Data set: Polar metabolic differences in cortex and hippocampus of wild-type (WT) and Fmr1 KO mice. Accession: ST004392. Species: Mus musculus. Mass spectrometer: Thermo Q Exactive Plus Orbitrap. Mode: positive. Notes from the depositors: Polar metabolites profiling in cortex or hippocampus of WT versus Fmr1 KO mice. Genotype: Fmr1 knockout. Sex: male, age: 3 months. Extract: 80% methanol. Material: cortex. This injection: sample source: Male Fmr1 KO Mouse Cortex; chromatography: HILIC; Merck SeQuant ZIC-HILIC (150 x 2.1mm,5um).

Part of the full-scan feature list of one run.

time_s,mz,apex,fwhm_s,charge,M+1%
470,74.014,2.3e5,11,-,-
470,649.105,1.4e5,6,-,-
470,183.086,1.3e5,14,-,-
471,361.087,5.6e5,14,-,-
471,355.171,5.1e5,11,-,-
471,689.047,4.8e5,16,-,-
471,746.301,4.6e5,13,-,-
471,258.132,4.5e5,9,-,-
471,688.970,3.7e5,19,-,-
471,258.150,3.4e5,9,-,-
471,111.044,1.2e5,43,-,-
473,283.110,2.8e5,13,-,-
474,559.158,3.2e5,6,-,-
474,121.029,2.6e5,13,-,-
474,814.144,2.3e5,9,-,-
476,426.047,5.2e5,16,-,-
476,895.458,4.3e5,17,-,-
476,488.235,2.4e5,26,-,-
478,105.111,6.0e5,11,-,-
478,262.103,5.4e5,19,-,-
478,258.153,5.2e5,7,-,-
478,370.052,4.6e5,24,-,-
480,121.069,3.4e5,13,-,-
480,307.083,2.8e5,11,-,-
483,695.132,5.9e5,17,-,-
486,542.068,4.3e5,9,-,-
487,72.056,5.7e5,28,-,-
487,136.048,5.4e5,18,-,-
487,746.383,4.4e5,8,-,-
488,795.183,4.6e5,16,-,-
491,249.155,5.1e5,33,-,-
493,154.059,5.4e5,14,-,-
494,92.060,2.6e5,6,-,-
495,87.079,6.4e5,24,-,-
501,542.068,4.0e5,16,-,-
501,333.063,3.2e5,11,-,-
502,169.058,3.1e5,17,-,-
504,147.095,6.2e5,10,-,-
504,367.150,5.2e5,16,-,-
507,230.096,6.3e5,16,-,-
507,147.067,5.0e5,10,-,-
508,647.134,5.2e5,10,-,-
508,130.058,4.8e5,10,-,-
508,130.040,3.0e5,13,-,-
508,126.036,2.2e5,10,-,-
510,171.076,6.0e5,11,-,-
510,272.091,4.6e5,13,-,-
510,189.123,4.5e5,16,-,-
510,160.108,2.6e5,8,-,-
510,112.040,2.5e5,16,-,-
511,172.060,4.2e5,20,-,-
511,538.530,3.4e5,20,-,-
511,262.148,3.4e5,11,-,-
511,102.075,2.2e5,11,-,-
512,167.049,4.9e5,17,-,-
512,278.125,4.3e5,13,-,-
512,152.038,3.5e5,13,-,-
512,746.218,3.5e5,8,-,-
512,173.092,2.7e5,13,-,-
512,85.042,2.6e5,11,-,-
512,95.013,1.9e5,11,-,-
512,170.093,1.8e5,13,-,-
514,683.135,5.9e5,14,1,36
514,876.107,4.2e5,7,-,-
515,126.029,6.2e5,11,-,-
515,808.149,2.4e5,13,-,-
515,125.976,2.1e5,13,-,-
515,177.039,1.7e5,7,-,-
517,228.117,5.2e5,23,-,-
517,479.114,4.7e5,11,-,-
517,202.071,3.3e5,17,-,-
517,648.118,3.1e5,10,-,-
517,76.022,2.8e5,27,-,-
517,129.021,2.3e5,10,-,-
517,110.007,2.1e5,13,-,-
517,523.047,2.0e5,10,-,-
517,126.068,1.9e5,10,-,-
518,104.081,3.8e5,14,-,-
518,229.085,3.8e5,13,-,-
518,126.037,3.7e5,11,-,-
518,126.006,2.8e5,16,-,-
518,433.105,2.1e5,17,-,-
518,124.059,1.8e5,11,-,-
518,225.131,1.8e5,159,-,-
518,141.139,1.6e5,10,-,-
519,538.781,4.2e5,16,-,-
519,689.200,3.1e5,11,-,-
519,130.086,2.5e5,20,-,-
519,717.703,2.1e5,16,3,103
521,184.060,5.4e5,28,-,-
521,604.128,2.9e5,13,-,-
521,104.077,2.9e5,17,-,-
521,104.061,2.0e5,18,-,-
521,245.059,1.9e5,18,-,-
522,273.075,3.3e5,14,-,-
522,425.044,2.7e5,27,-,-
522,266.123,1.6e5,11,-,-
524,148.080,6.4e5,42,-,-
524,210.087,4.0e5,20,-,-
524,128.071,2.5e5,38,-,-
524,184.059,2.5e5,16,-,-
524,443.134,2.3e5,14,-,-
524,87.057,2.0e5,8,-,-
524,77.022,1.4e5,17,-,-
525,79.042,5.4e5,24,-,-
525,162.022,4.6e5,20,-,-
525,290.080,2.5e5,21,-,-
525,615.174,2.2e5,8,-,-
526,298.097,4.0e5,20,-,-
526,146.165,3.4e5,41,-,-
526,814.050,3.3e5,11,-,-
526,315.142,2.9e5,30,-,-
526,70.037,2.3e5,18,-,-
526,142.032,1.9e5,21,-,-
526,184.154,1.8e5,13,-,-
528,184.047,5.3e5,16,-,-
528,148.042,2.8e5,18,-,-
528,291.064,2.6e5,25,-,-
528,217.066,2.6e5,20,-,-
528,163.112,2.3e5,172,-,-
528,416.373,1.5e5,8,-,-
528,181.045,1.4e5,7,-,-
529,148.053,6.0e5,21,-,-
529,87.042,4.1e5,11,-,-
529,86.058,3.8e5,11,-,-
529,491.157,3.5e5,13,-,-
529,104.078,3.4e5,18,-,-
529,746.800,1.7e5,13,-,-
529,180.052,1.7e5,8,-,-
531,87.058,2.2e5,11,-,-
531,346.047,1.9e5,10,-,-
531,98.097,1.1e5,13,-,-
534,148.068,4.6e5,21,-,-
534,166.063,3.7e5,23,-,-
534,427.106,2.3e5,7,-,-
535,150.067,1.7e5,21,-,-
535,264.047,1.4e5,21,-,-
536,611.102,4.2e5,13,-,-
536,84.047,2.2e5,17,-,-
536,643.092,2.1e5,7,-,-
538,130.045,5.6e5,21,-,-
538,746.466,3.1e5,23,-,-
538,238.045,2.3e5,18,-,-
538,89.080,2.2e5,148,-,-
538,228.232,2.1e5,14,-,-
538,183.991,2.1e5,24,-,-
538,130.057,1.8e5,8,-,-
538,242.127,1.5e5,14,-,-
538,97.076,1.5e5,13,-,-
539,85.029,5.8e5,23,-,-
539,130.055,5.1e5,14,-,-
539,98.024,3.4e5,20,-,-
539,450.018,2.8e5,27,-,-
539,746.382,2.5e5,13,-,-
539,76.040,2.3e5,21,-,-
539,171.076,2.0e5,20,-,-
539,85.042,2.0e5,18,-,-
539,111.056,1.3e5,17,-,-
541,168.044,3.8e5,18,-,-
541,117.038,2.6e5,20,-,-
541,132.102,2.0e5,173,-,-
541,101.035,1.4e5,10,-,-
542,284.053,3.5e5,23,-,-
542,336.140,3.3e5,13,-,-
542,84.048,3.1e5,14,-,-
542,148.073,2.8e5,17,-,-
542,239.149,1.5e5,14,-,-
543,203.049,4.3e5,17,-,-
543,115.087,2.6e5,17,-,-
543,141.139,2.4e5,56,-,-
543,755.141,1.4e5,8,-,-
543,182.165,1.3e5,66,-,-
543,221.113,1.2e5,10,-,-
545,116.071,5.9e5,20,-,-
545,776.196,4.9e5,6,-,-
545,224.103,4.0e5,17,-,-
545,706.082,3.3e5,36,-,-
545,688.893,3.2e5,13,-,-
545,136.049,3.1e5,27,-,-
545,98.060,3.1e5,20,-,-
545,157.074,3.0e5,13,-,-
545,95.061,2.5e5,27,-,-
545,219.097,2.3e5,31,-,-
545,134.041,2.3e5,11,-,-
545,114.055,2.1e5,17,-,-
545,302.064,1.3e5,10,-,-
546,173.021,4.4e5,20,-,-
546,93.045,3.4e5,21,-,-
546,345.140,2.2e5,13,-,-
546,70.066,2.1e5,34,-,-
548,705.939,2.5e5,26,-,-
548,218.114,1.4e5,8,-,-
548,102.128,1.4e5,81,-,-
548,335.064,1.4e5,9,-,-
548,126.055,1.3e5,21,-,-
549,689.202,1.9e5,20,-,-
549,96.045,1.8e5,29,-,-
549,422.105,1.6e5,10,-,-
549,280.103,1.1e5,10,-,-
550,689.279,2.6e5,13,-,-
550,264.040,2.2e5,14,-,-
550,323.002,1.9e5,17,-,-
550,630.071,1.5e5,10,-,-
550,200.184,1.1e5,63,-,-
552,378.071,3.3e5,13,-,-
552,310.113,2.7e5,14,-,-
552,245.061,2.6e5,14,-,-
552,168.066,2.5e5,23,-,-
552,458.080,2.4e5,11,-,-
552,97.076,2.3e5,34,-,-
552,129.102,1.5e5,81,-,-
552,511.096,1.3e5,14,-,-
553,689.125,2.7e5,13,-,-
553,706.368,2.5e5,23,-,-
553,274.092,2.5e5,17,-,-
553,277.116,2.2e5,17,-,-
553,114.111,2.0e5,60,-,-
553,102.092,1.7e5,84,-,-
553,360.061,1.6e5,17,-,-
553,188.055,1.5e5,16,-,-
553,681.949,1.4e5,11,-,-
553,326.046,1.1e5,10,-,-
555,249.063,3.5e5,16,-,-
555,215.103,2.4e5,16,-,-
555,259.092,2.2e5,16,-,-
555,184.181,1.9e5,63,-,-
555,408.090,1.8e5,11,-,-
555,688.971,1.5e5,26,-,-
555,269.211,9.6e4,46,-,-
556,617.823,5.1e5,36,2,59
556,270.101,3.1e5,13,-,-
556,292.103,2.5e5,17,-,-
556,405.009,2.2e5,20,-,-
556,276.135,1.9e5,11,-,-
556,187.001,1.6e5,21,-,-
556,347.025,1.0e5,7,-,-
558,245.113,4.9e5,20,-,-
558,615.154,2.8e5,17,-,-
558,282.118,2.8e5,17,-,-
558,746.302,2.6e5,17,-,-
558,113.000,2.3e5,27,-,-
558,262.092,2.2e5,19,-,-
558,276.106,1.7e5,10,-,-
558,276.056,1.4e5,14,-,-
558,297.034,1.3e5,7,-,-
558,115.070,1.1e5,9,-,-
559,115.123,4.1e5,135,-,-
559,100.022,3.3e5,31,-,-
559,194.118,3.2e5,159,-,-
559,617.697,2.0e5,13,-,-
559,808.577,1.7e5,14,-,-
559,298.101,1.5e5,11,-,-
559,466.062,1.4e5,10,-,-
560,617.948,6.4e5,36,-,-
560,749.107,1.6e5,10,-,-
560,569.056,9.9e4,12,-,-
562,123.041,2.5e5,40,-,-
562,260.053,9.5e4,10,-,-
563,171.005,1.6e5,13,-,-
563,259.129,1.2e5,17,-,-
563,371.036,1.1e5,14,-,-
563,234.077,9.9e4,10,-,-
565,618.199,4.9e5,24,-,-
565,162.112,2.5e5,30,-,-
565,669.358,1.2e5,9,-,-
566,191.066,2.5e5,20,-,-
566,590.511,2.2e5,23,-,-
566,343.012,1.9e5,16,-,-
566,159.149,1.5e5,27,-,-
566,746.384,1.5e5,23,-,-
566,98.097,1.2e5,60,-,-
566,417.377,9.3e4,24,-,-
568,262.103,4.1e5,30,-,-
568,215.154,4.0e5,7,-,-
568,87.092,2.5e5,151,-,-
568,590.310,1.1e5,7,-,-
568,491.076,9.7e4,12,-,-
568,689.280,9.6e4,13,-,-
569,164.008,5.1e5,26,-,-
569,185.111,3.8e5,7,-,-
569,148.072,3.0e5,17,-,-
569,175.083,1.6e5,19,-,-
569,590.711,1.2e5,20,-,-
569,84.081,1.1e5,40,-,-
571,618.073,5.5e5,34,-,-
571,220.004,4.1e5,19,-,-
571,271.105,2.7e5,23,-,-
571,305.027,2.6e5,20,-,-
571,255.064,1.8e5,20,-,-
571,565.084,1.0e5,9,-,-
571,353.114,9.4e4,9,-,-
572,120.966,1.5e5,24,-,-
573,424.064,3.5e5,16,-,-
575,184.070,1.8e5,13,-,-
575,589.029,1.2e5,13,-,-
575,212.085,8.3e4,37,-,-
575,124.087,7.7e4,23,-,-
575,187.071,6.5e4,7,-,-
576,338.076,6.0e5,14,-,-
576,228.232,1.5e5,55,-,-
576,379.936,1.0e5,13,-,-
576,349.073,1.0e5,27,-,-
576,89.060,6.9e4,9,-,-
576,373.322,6.5e4,9,-,-
576,230.102,6.5e4,9,-,-
578,247.129,6.2e5,17,-,-
578,221.077,1.9e5,19,-,-
578,234.153,1.8e5,24,-,-
578,293.098,9.1e4,16,-,-
578,398.129,7.5e4,10,-,-
579,384.150,3.1e5,14,-,-
579,299.970,1.8e5,14,-,-
579,593.059,1.8e5,39,-,-
579,708.609,1.7e5,32,-,-
579,241.049,1.7e5,19,-,-
579,372.046,1.7e5,13,-,-
579,545.987,1.6e5,14,-,-
579,626.525,1.1e5,17,-,-
581,502.945,2.6e5,10,-,-
581,219.134,8.2e4,7,-,-
581,217.082,7.5e4,11,-,-
582,144.102,2.9e5,27,-,-
582,276.084,2.8e5,16,-,-
582,592.934,2.3e5,24,-,-
582,248.088,1.6e5,22,-,-
582,213.016,1.5e5,23,-,-
582,128.071,8.1e4,20,-,-
584,459.903,3.4e5,13,-,-
584,689.049,1.3e5,17,-,-
584,158.951,1.1e5,17,-,-
584,308.073,8.1e4,20,-,-
585,621.820,4.3e5,31,-,-
585,708.359,2.4e5,32,2,69
585,336.894,2.3e5,20,-,-
585,103.956,1.7e5,14,-,-
585,137.065,8.3e4,7,-,-
586,285.121,5.3e5,32,-,-
586,146.980,4.6e5,16,-,-
586,268.103,3.6e5,22,-,-
586,256.928,3.3e5,20,-,-
586,306.095,1.0e5,19,-,-
588,416.860,4.4e5,13,-,-
588,708.108,2.6e5,26,-,-
588,203.007,1.3e5,19,-,-
588,279.093,1.2e5,13,-,-
588,129.066,7.7e4,10,-,-
588,177.958,7.3e4,7,-,-
589,621.694,5.0e5,46,-,-
589,335.074,4.8e5,17,-,-
589,216.087,3.4e5,20,-,-
589,109.029,1.1e5,14,-,-
591,438.842,1.3e5,10,-,-
592,709.648,4.1e5,34,-,-
592,243.026,1.9e5,36,-,-
592,131.118,1.3e5,50,-,-
595,592.809,1.4e5,17,-,-
596,710.507,4.8e5,27,-,-
596,329.074,2.2e5,24,-,-
596,75.100,1.9e5,158,-,-
596,152.071,1.3e5,31,-,-
596,346.041,1.3e5,11,-,-
596,988.763,1.2e5,13,-,-
596,100.076,1.1e5,42,-,-
598,198.097,1.0e5,7,-,-
599,316.079,6.3e5,19,-,-
599,621.068,4.2e5,30,-,-
599,688.971,2.4e5,19,-,-
601,562.154,4.4e5,16,-,-
601,828.423,3.5e5,30,-,-
601,227.115,1.2e5,9,-,-
602,303.048,2.3e5,16,-,-
602,654.060,2.1e5,21,-,-
602,273.037,1.4e5,19,-,-
604,214.091,6.2e5,128,-,-
604,710.650,2.6e5,24,-,-
604,529.971,2.5e5,20,-,-
605,509.006,2.8e5,20,-,-
605,191.066,2.1e5,20,-,-
606,244.066,1.4e5,6,-,-
608,422.036,5.2e5,21,-,-
608,828.256,4.9e5,31,-,-
608,593.059,4.0e5,11,-,-
608,484.116,3.8e5,20,-,-
608,176.038,2.7e5,17,-,-
608,828.590,2.5e5,29,-,-
608,148.097,1.4e5,83,-,-
608,214.099,9.6e4,52,-,-
609,104.095,3.4e5,10,-,-
609,584.088,3.0e5,19,-,-
609,372.545,1.5e5,19,-,-
611,131.086,6.3e5,251,-,-
611,122.081,2.8e5,117,-,-
611,538.083,1.9e5,11,-,-
611,446.116,1.8e5,9,-,-
611,452.151,1.6e5,9,-,-
612,827.921,3.8e5,40,-,-
612,265.112,3.7e5,39,-,-
612,122.071,1.8e5,40,-,-
612,239.149,1.2e5,115,-,-
614,828.089,4.9e5,41,-,-
